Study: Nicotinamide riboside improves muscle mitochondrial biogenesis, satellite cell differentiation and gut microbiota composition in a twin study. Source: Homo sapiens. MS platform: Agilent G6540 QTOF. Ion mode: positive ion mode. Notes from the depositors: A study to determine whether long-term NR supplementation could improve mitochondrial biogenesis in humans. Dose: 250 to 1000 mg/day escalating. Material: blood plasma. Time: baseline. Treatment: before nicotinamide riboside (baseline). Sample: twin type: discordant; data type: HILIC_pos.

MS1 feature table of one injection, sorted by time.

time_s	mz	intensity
705	200.201	4.0e2
705	312.164	3.8e2
705	289.291	6.8e2
705	421.354	5.6e2
705	470.399	3.8e2
706	645.498	4.4e2
706	311.185	4.4e2
706	306.279	4.1e2
706	924.017	6.0e2
706	352.320	5.6e2
706	153.101	4.8e2
706	279.159	4.7e2
707	566.568	6.3e2
707	426.365	6.0e2
707	344.231	4.8e2
707	711.212	4.6e2
707	297.243	4.0e2
707	498.400	3.8e2
708	243.134	9.7e2
708	213.144	9.3e2
708	183.101	5.8e2
708	228.158	5.4e2
708	136.051	9.6e2
708	312.160	6.0e2
708	272.258	5.9e2
708	211.088	4.4e2
708	708.506	4.2e2
708	214.145	4.0e2
709	142.122	6.3e2
709	133.076	5.1e2
709	407.339	4.2e2
709	300.224	3.9e2
709	251.155	7.3e2
709	237.230	6.9e2
709	322.287	6.7e2
709	283.175	5.8e2
710	214.179	7.8e2
710	209.202	4.3e2
710	392.342	3.8e2
711	114.064	9.6e2
711	300.202	5.7e2
711	152.118	5.3e2
711	294.249	5.0e2
711	208.171	4.2e2
711	279.277	5.4e2
711	582.474	5.2e2
711	392.291	5.0e2
711	145.076	4.8e2
711	272.223	3.8e2
712	257.223	1.0e3
712	256.225	3.8e2
713	309.296	6.8e2
713	585.476	6.1e2
713	311.190	4.0e2
713	354.339	3.9e2
713	172.133	3.8e2
713	211.142	3.8e2
714	230.177	5.5e2
714	351.331	6.5e2
714	365.343	6.2e2
714	256.175	5.8e2
714	356.077	5.0e2
714	383.398	4.5e2
714	786.207	4.0e2
714	380.298	3.9e2
715	234.097	7.7e2
715	208.168	5.4e2
715	223.989	4.9e2
715	133.078	4.5e2
715	572.455	4.1e2
716	128.107	6.7e2
716	429.339	6.3e2
716	410.349	5.9e2
716	182.134	5.0e2
716	520.343	3.9e2
716	343.295	6.2e2
716	144.139	4.5e2
716	178.124	4.1e2
716	349.297	4.0e2
716	283.283	3.9e2
717	325.204	8.3e2
717	422.347	6.4e2
717	228.160	5.5e2
717	746.554	5.1e2
717	169.132	5.0e2
717	227.173	1.5e3
717	199.128	1.2e3
717	157.134	8.4e2
717	213.142	7.1e2
717	344.229	5.8e2
717	149.022	4.9e2
717	305.267	4.8e2
717	170.153	4.6e2
717	210.161	4.2e2
717	193.159	3.9e2
717	255.208	3.9e2
718	168.123	1.1e3
718	224.130	7.2e2
718	351.327	7.1e2
718	732.546	4.5e2
